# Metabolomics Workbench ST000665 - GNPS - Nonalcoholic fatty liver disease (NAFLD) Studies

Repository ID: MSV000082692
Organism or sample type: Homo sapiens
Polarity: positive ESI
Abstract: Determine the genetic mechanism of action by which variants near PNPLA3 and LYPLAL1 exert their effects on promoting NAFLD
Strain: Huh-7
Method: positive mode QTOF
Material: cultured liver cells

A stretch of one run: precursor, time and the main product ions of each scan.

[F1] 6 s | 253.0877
large, over 20%	195.0363, 116.9682, 59.0627
small, up to 20%	253.0879, 134.9780, 152.9899, 114.9527, 88.9376

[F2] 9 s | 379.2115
large, over 20%	214.9533, 258.9569, 256.9643
small, up to 20%	280.0952, 149.0230, 257.0044, 196.9415, 232.9658, 154.9322, 275.0107, 172.9414, 319.0027, 274.8907, 201.0421

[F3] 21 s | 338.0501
large, over 20%	177.0432, 179.0405, 71.0380
small, up to 20%	88.0645, 285.0466, 232.0437, 90.0618, 73.0358, 194.0712, 105.0906, 141.0661, 338.0455, 230.0433, 283.0576

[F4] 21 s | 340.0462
large, over 20%	179.0400, 177.0432, 181.0369
small, up to 20%	71.0387, 287.0432, 88.0642, 73.0351, 90.0614, 285.0475, 234.0428, 232.0437

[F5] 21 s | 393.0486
large, over 20%	179.0399, 177.0420, 181.0365, 287.0436, 285.0444, 340.0468
small, up to 20%	88.0659, 71.0389, 338.0571, 105.0867, 232.0366, 286.9396, 149.0248, 73.0331

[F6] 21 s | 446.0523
large, over 20%	179.0397, 177.0443, 340.0478, 285.0453, 338.0503, 287.0441, 181.0378
small, up to 20%	232.0425, 283.0484, 446.0547, 336.0533, 339.0501, 234.0452, 88.0634

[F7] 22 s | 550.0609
large, over 20%	338.0490, 444.0605, 336.0536, 391.0495, 283.0477, 177.0429, 337.0547, 285.0431, 470.5669, 443.0545, 179.0412, 230.0517, 497.0540
small, up to 20%	442.0595

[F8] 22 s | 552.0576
large, over 20%	338.0479, 446.0487, 393.0464, 177.0414, 336.0564, 179.0411, 340.0477, 285.0502, 391.0569, 337.0550, 339.0477, 392.0616, 472.5516, 283.0566

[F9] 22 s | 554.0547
large, over 20%	340.0500, 338.0514, 177.0458, 287.0398, 448.0557, 339.0491, 179.0480, 446.0484, 342.0457, 285.0445, 181.0367
small, up to 20%	393.0487, 341.0054, 449.0212

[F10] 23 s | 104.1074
large, over 20%	104.1034, 60.0802, 58.0648
small, up to 20%	59.0723

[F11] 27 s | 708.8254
large, over 20%	610.8495, 512.8726, 332.8940, 234.9166, 316.9200, 708.8261, 414.8955, 136.9396, 218.9427
small, up to 20%	528.8483, 430.8701, 626.8298

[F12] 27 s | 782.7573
large, over 20%	586.8063, 782.7617, 488.8302, 308.8497, 504.8048, 292.8752, 602.7800, 684.7790, 332.8946, 234.9173, 390.8484
small, up to 20%	316.9211, 512.8766, 136.9406

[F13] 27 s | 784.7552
large, over 20%	784.7561, 588.8011, 490.8243, 392.9064, 604.7801, 686.7767, 310.8488, 294.8744, 234.9173, 506.7970, 308.8503, 332.8936
small, up to 20%	488.8317, 490.8738

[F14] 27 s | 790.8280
large, over 20%	316.9207, 790.8275, 594.8781, 610.8522, 512.8737, 496.8973, 332.8938, 414.8954, 234.9170, 692.8553, 218.9433, 136.9396
small, up to 20%	300.9446, 528.8458

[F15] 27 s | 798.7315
large, over 20%	602.7787, 504.8027, 308.8504, 798.7292, 332.8941, 406.8318, 700.7562, 234.9170
small, up to 20%	528.8524, 626.8194, 136.9411, 430.8652, 112.8968, 210.8753

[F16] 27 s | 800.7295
large, over 20%	604.7760, 800.7274, 506.7997, 310.8481, 308.8502, 332.8954, 702.7547, 234.9165
small, up to 20%	602.7798, 408.8199, 504.8002, 334.8947, 406.8239, 544.7390

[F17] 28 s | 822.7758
large, over 20%	626.8210, 332.8920, 528.8479, 234.9165, 822.7686, 430.8698
small, up to 20%	724.7961, 136.9398, 724.7208, 528.7528

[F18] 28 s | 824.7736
large, over 20%	628.8185, 332.8949, 530.8423, 824.7718, 334.8942, 528.8467, 234.9173, 764.7377, 626.8226, 236.9164, 432.8687
small, up to 20%	430.8701, 470.8084, 726.7916

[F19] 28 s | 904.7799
large, over 20%	610.8439, 512.8732, 904.7801, 332.8951, 528.8505, 626.8260, 806.7944, 234.9150, 414.8943, 316.9184, 430.8678, 708.8251, 806.8252
small, up to 20%	628.8113

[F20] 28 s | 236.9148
large, over 20%	138.9392, 136.9411
small, up to 20%	236.9169, 176.8780, 195.0366, 116.9682

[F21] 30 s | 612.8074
large, over 20%	514.8672, 176.8764, 356.8582, 234.9158, 552.8096, 416.8911, 334.8912, 136.9399, 332.8940, 236.9150, 318.9190, 454.8293, 316.9171, 138.9368

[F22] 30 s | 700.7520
large, over 20%	602.7937, 308.8527, 602.7638, 700.7584, 640.7285, 234.9170, 570.8257, 425.1259, 640.6981, 332.8919, 542.7719
small, up to 20%	112.8937, 332.9059, 178.8696

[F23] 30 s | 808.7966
large, over 20%	748.7766, 650.7797, 176.8784, 416.8699
small, up to 20%	628.8201, 425.1571, 412.7243, 454.7606, 552.8054, 136.9415, 234.9229, 234.9402, 334.8723, 650.8154

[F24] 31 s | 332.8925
large, over 20%	136.9402, 234.9177
small, up to 20%	332.8963, 272.9482

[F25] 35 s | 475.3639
large, over 20%	376.2593, 475.3633
small, up to 20%	100.1128, 302.1852

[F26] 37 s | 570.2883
large, over 20%	195.0358, 570.2846
small, up to 20%	116.9687, 376.2584, 134.9776

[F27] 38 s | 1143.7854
large, over 20%	393.2856, 768.5336, 376.2586, 751.5089
small, up to 20%	1143.7821

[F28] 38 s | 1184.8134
large, over 20%	434.3110, 809.5663
small, up to 20%	1184.8094, 376.2584, 393.2846, 432.9259

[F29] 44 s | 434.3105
large, over 20%	434.3124
small, up to 20%	59.0636, 417.2186, 119.0875, 376.2611, 120.0891, 135.0814, 136.0840, 283.1470, 121.0936

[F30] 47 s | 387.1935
large, over 20%	387.1931, 331.1292, 175.0160
small, up to 20%	275.0684, 370.1875, 231.0782, 327.0778, 227.0444, 83.0509, 283.0122, 105.0723

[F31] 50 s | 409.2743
large, over 20%	392.2546, 308.1973, 374.2444
small, up to 20%	409.2739, 207.1129, 224.1411, 57.0715

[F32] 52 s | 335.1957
large, over 20%	59.0623, 256.9669, 317.2130
small, up to 20%	216.9462, 277.0292, 195.0323, 318.2456, 149.0607, 289.2090, 88.0792, 232.9831, 275.1715, 149.0278, 274.9685

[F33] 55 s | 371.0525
large, over 20%	195.0340, 371.0549, 59.0620, 116.9659
small, up to 20%	329.0066, 232.9885, 300.7802, 100.1110, 355.2350, 353.3224, 268.9450, 354.1413, 311.1581, 293.1941

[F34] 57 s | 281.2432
large, over 20%	98.9758, 160.9945, 263.2352, 100.9795, 221.0325, 158.9948, 221.0562, 159.0331, 59.0671, 95.0867, 202.0492, 150.0231, 159.9988, 219.0480

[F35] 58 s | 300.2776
large, over 20%	300.2784, 58.0672, 140.1429
small, up to 20%	235.1660, 209.1510, 263.7328, 275.1974, 283.1752, 261.1827, 171.1252, 139.0739, 123.1169, 134.0703, 127.0731

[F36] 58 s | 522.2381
large, over 20%	449.1482, 393.0856
small, up to 20%	522.2397, 337.0251, 505.2162, 260.9939

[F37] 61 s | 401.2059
large, over 20%	59.0625
small, up to 20%	289.0671, 296.9547, 349.2710, 281.1378, 340.9883, 240.1380, 260.9649, 341.0813, 366.3069, 384.2011

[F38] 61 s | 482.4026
large, over 20%	482.4019, 283.1742
small, up to 20%	465.3746, 89.0600, 465.2746, 133.0847, 397.1302, 195.0329, 177.1109, 344.1975, 423.1284, 100.1108, 465.1425, 184.0753

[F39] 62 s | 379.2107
large, over 20%	214.9557, 318.9945, 256.9973, 256.9659, 280.0919, 149.0248, 258.9571, 275.0091, 379.2136, 55.0592, 300.2775, 280.1125, 279.0920
small, up to 20%	258.9310

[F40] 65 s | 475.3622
large, over 20%	475.3655, 376.2575
small, up to 20%	100.1132, 363.1739, 378.3553, 251.0488, 414.9716, 354.9105, 355.2137, 313.1891, 195.0328, 295.1778, 292.1956, 395.3535

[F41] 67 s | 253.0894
large, over 20%	195.0354, 116.9678, 59.0624
small, up to 20%	253.0876, 134.9781, 114.9515, 88.9379, 152.9891

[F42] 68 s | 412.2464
large, over 20%	100.1118, 412.2489, 293.0045, 232.9823
small, up to 20%	251.0227, 217.0162, 352.0366, 352.0475, 149.0240, 395.2543, 371.1446, 151.0251, 91.0556, 148.8905

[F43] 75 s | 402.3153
large, over 20%	385.2857, 273.1603, 272.1602
small, up to 20%	165.0893, 384.2919, 121.0642, 210.1169, 271.1577, 328.3016, 385.3417, 278.2257, 283.2709, 122.0673, 233.1890

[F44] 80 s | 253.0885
large, over 20%	195.0353, 116.9679, 59.0627
small, up to 20%	253.0872, 134.9783, 88.9373, 114.9536, 152.9894

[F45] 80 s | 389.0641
large, over 20%	195.0361, 116.9685, 371.0542
small, up to 20%	389.0654, 134.9781, 152.9879

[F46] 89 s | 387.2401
large, over 20%	267.1627, 285.1734, 327.1847
small, up to 20%	345.1944, 195.0353, 268.1664, 327.0772

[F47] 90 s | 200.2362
large, over 20%	98.9760, 200.2377
small, up to 20%	140.0011, 158.9958, 159.0335, 54.9875, 71.9534, 116.9870, 56.9669, 57.0719, 158.0073, 129.0651

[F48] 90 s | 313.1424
large, over 20%	91.0547, 149.0225, 313.1446, 149.0587, 295.2290, 205.0858
small, up to 20%	142.1571, 121.0295, 193.1008, 239.0727, 65.0411, 172.1632, 119.0840, 118.0846

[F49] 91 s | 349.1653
large, over 20%	289.1571, 331.2587, 267.1712, 285.1755, 161.8539, 307.9823, 173.1198
small, up to 20%	286.9029, 173.1550, 307.9997, 291.1943, 285.2545, 155.0858

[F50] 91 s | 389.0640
large, over 20%	195.0353, 116.9679
small, up to 20%	371.0549, 389.0633, 134.9780

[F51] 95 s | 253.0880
large, over 20%	195.0362, 116.9678, 59.0627
small, up to 20%	253.0876, 134.9793, 88.9365, 114.9533, 152.9872

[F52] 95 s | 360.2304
large, over 20%	163.0748, 343.1512, 343.0978, 300.1978
small, up to 20%	105.0346, 324.3618, 301.2088, 117.0682, 299.1936, 123.1123, 58.0723, 325.2165, 131.0852, 255.2355

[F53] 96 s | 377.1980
large, over 20%	317.1780, 256.9617
small, up to 20%	274.9752, 318.1833, 98.9748, 196.9175, 335.1845, 316.9826, 195.0389, 317.0312, 214.9527, 335.2120

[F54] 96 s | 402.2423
large, over 20%	88.0766
small, up to 20%	283.2611, 290.0723, 100.1095, 85.0297, 91.0563, 241.2346, 385.2797

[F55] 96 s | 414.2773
large, over 20%	100.1125, 294.1820, 397.2941, 271.1530, 414.2834, 293.1800, 354.2022
small, up to 20%	312.1926, 165.0905, 83.0879, 121.0648, 233.9849, 311.1862, 55.0568

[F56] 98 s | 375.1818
large, over 20%	375.1830, 315.1732
small, up to 20%	293.1726, 314.9897, 311.1869, 256.9524, 59.0634, 293.2014, 255.1047, 217.0149, 116.9661, 181.1692

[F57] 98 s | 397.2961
large, over 20%	277.2020, 149.0227, 380.2096, 150.0242, 295.2095, 337.2242
small, up to 20%	397.3011, 277.0301, 293.1874, 250.0870, 101.0599, 379.2904, 351.2906, 277.2235

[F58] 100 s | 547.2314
large, over 20%	184.0729, 487.2043, 293.1784, 185.0759
small, up to 20%	529.3463, 232.9817, 124.9997, 311.1888

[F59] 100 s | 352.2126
large, over 20%	293.1792
small, up to 20%	311.1956, 294.1774, 311.1468, 335.2740, 311.1750, 56.9688, 317.1307, 232.9816, 194.1125, 185.0087, 170.9889, 170.9984, 139.0034

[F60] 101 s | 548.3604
large, over 20%	548.3605, 184.0727, 488.2109
small, up to 20%	185.0760, 294.1816, 293.1796, 186.0775, 312.1924, 530.3536, 232.9810, 233.9875, 124.9996, 487.2112, 311.1908

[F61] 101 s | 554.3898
large, over 20%	496.3401
small, up to 20%	184.0735, 554.3953, 478.3317, 104.1071, 300.2008, 299.1956

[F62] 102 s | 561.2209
large, over 20%	561.2209, 367.1954, 502.2417
small, up to 20%	501.2344, 162.9543, 340.2853, 232.9852, 501.2612, 559.5266, 195.0395, 488.2197, 148.8867, 86.0961, 191.0405

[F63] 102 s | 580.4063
large, over 20%	522.3557, 184.0735
small, up to 20%	580.4070, 504.3454

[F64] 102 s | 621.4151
large, over 20%	367.1956, 522.3568
small, up to 20%	184.0730, 621.4111, 561.2239, 561.3149, 504.3398, 458.2134

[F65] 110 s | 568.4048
large, over 20%	509.2619, 510.3551, 184.0725
small, up to 20%	104.1064, 146.9815, 385.2729, 363.2851, 332.3297, 566.5336, 523.3555, 86.0967

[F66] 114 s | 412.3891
large, over 20%	100.1126, 218.0192, 217.0169, 412.3862, 59.0625, 293.0052, 232.9840
small, up to 20%	352.0429, 352.2105, 293.1809, 149.0231, 83.0844, 354.3377, 250.9937

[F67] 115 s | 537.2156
large, over 20%	477.1818, 537.2225, 343.1922
small, up to 20%	232.9822, 495.1915, 417.1548, 319.1978, 195.0363, 477.3427, 435.1823, 417.1227, 478.1905, 520.3189, 479.2008

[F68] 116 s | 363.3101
large, over 20%	303.2145, 304.2350, 363.3112, 321.2228, 346.2660
small, up to 20%	195.0305, 195.0471, 116.9693, 251.0459, 187.1420, 321.2500, 59.0619, 304.2026, 304.2161

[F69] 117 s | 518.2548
large, over 20%	518.2583, 377.3056, 457.2027, 459.2470
small, up to 20%	475.2193, 104.1080, 313.2774, 136.9282, 146.9818, 377.3388, 459.2927, 313.2639, 458.1959, 191.1775

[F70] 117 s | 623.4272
large, over 20%	623.4205, 343.1945, 429.2623
small, up to 20%	331.2000, 184.0744, 524.3599, 519.2510, 342.1847, 563.2756, 319.1920, 185.0730, 503.1856, 104.1086, 606.3600

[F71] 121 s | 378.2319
large, over 20%	319.1941, 279.0925, 378.2360
small, up to 20%	337.2066, 320.1950, 257.9698, 100.1125, 337.1636, 256.9658, 201.0456, 297.0048

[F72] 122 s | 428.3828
large, over 20%	308.1969, 428.3841, 59.0625, 307.1936, 369.2089, 368.2217
small, up to 20%	326.2106, 100.1130, 367.2112, 294.1885, 411.3279, 309.1927

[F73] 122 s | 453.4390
large, over 20%	453.4388, 100.1126, 259.0661, 336.3269
small, up to 20%	334.1726, 393.2549, 239.1502, 320.1942, 217.0216, 436.3773, 393.1902, 354.3247, 319.2993, 408.2854

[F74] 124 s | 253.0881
large, over 20%	195.0361, 116.9688, 59.0628
small, up to 20%	253.0879, 134.9796, 88.9374, 152.9895

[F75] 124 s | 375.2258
large, over 20%	375.2249, 314.9864
small, up to 20%	334.1619, 256.9659, 334.1774, 149.0289, 315.2201, 357.3186, 330.1629, 315.1708, 332.9872, 333.0877, 100.1160, 217.0110

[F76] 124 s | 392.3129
large, over 20%	392.3123, 262.1781
small, up to 20%	113.0616, 374.2986, 271.9396, 149.0229, 276.1943, 150.0279, 334.1670, 332.1978, 319.1924, 164.1071, 250.1761, 195.0379

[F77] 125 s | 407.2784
large, over 20%	149.0233, 279.1627, 325.2145
small, up to 20%	167.0370, 298.0768, 195.0341, 325.1887, 71.0896, 390.0972

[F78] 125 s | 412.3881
large, over 20%	412.3854, 59.0627, 218.0200, 217.0178, 100.1129
small, up to 20%	232.9820, 293.0038, 352.0453, 395.3918, 149.0253, 354.3401, 311.1874, 377.1944, 352.2062

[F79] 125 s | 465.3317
large, over 20%	465.3336, 304.2336, 59.0616
small, up to 20%	195.0317, 405.0862, 369.2074, 369.2314, 357.0686, 307.1866, 303.2440, 430.2786, 405.1438, 177.1072, 304.2587

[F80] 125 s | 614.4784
large, over 20%	614.4826, 532.3358, 473.2603, 415.2507
small, up to 20%	597.4612, 451.2163, 350.1591, 133.0859, 554.3077, 516.3520, 596.4014, 329.2749, 177.1112, 611.3195

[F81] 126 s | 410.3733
large, over 20%	410.3739, 59.0626, 149.0230
small, up to 20%	393.2295, 369.2138, 375.2540, 261.1495, 167.0341, 393.3206, 279.1533, 115.0746, 351.2559, 113.1334, 309.2080

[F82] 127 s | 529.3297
large, over 20%	529.3265
small, up to 20%	492.3434, 335.2186, 104.1071, 335.1286, 469.0578, 499.7882, 492.2781, 184.0712, 162.9424, 445.2018, 217.0170, 486.2609, 316.9471

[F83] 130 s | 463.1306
large, over 20%	281.0506, 223.0630, 297.0829, 345.2107, 207.0328, 195.0359, 371.1005, 355.0712
small, up to 20%	59.0627, 343.2101, 265.0221, 307.1952, 359.1901, 403.1823

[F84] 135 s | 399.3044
large, over 20%	399.3094, 279.2166, 322.3122, 297.2294
small, up to 20%	357.2437, 217.0137, 382.2491, 381.3222, 299.1624, 357.2868, 339.2718, 339.2395, 381.2142, 281.2285

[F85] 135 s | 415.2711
large, over 20%	295.1952
small, up to 20%	313.2059, 355.2181, 355.2511, 373.2292

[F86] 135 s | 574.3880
large, over 20%	574.3882, 184.0729
small, up to 20%	454.1891, 472.1940, 256.9686, 514.1792, 492.3567, 195.0370, 453.1977, 518.1397, 318.1752, 272.9649

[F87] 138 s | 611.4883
large, over 20%	295.1939, 551.4333, 313.2050
small, up to 20%	355.2163, 569.4427, 491.2271, 551.2406

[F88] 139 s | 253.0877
large, over 20%	195.0368, 116.9680, 59.0634
small, up to 20%	134.9778, 88.9376, 114.9507

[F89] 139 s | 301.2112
large, over 20%	301.2112
small, up to 20%	180.9779, 284.2686, 284.2849, 284.1793, 188.9996, 283.2903, 284.3040, 283.1651, 266.2239, 96.0944, 284.2281, 283.2812, 266.2619

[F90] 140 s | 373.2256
large, over 20%	284.2685, 295.1922, 283.2587, 356.1322
small, up to 20%	332.2599, 356.1041, 264.2363, 356.3213, 246.2245, 59.0640, 123.1185, 338.2578, 313.1981, 283.2725

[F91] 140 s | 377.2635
large, over 20%	377.2669, 256.9666
small, up to 20%	195.0372, 274.9739, 317.0182, 317.2323, 317.1792, 316.9973, 295.2028, 98.9757, 360.3073, 317.1996, 295.1865, 241.1525
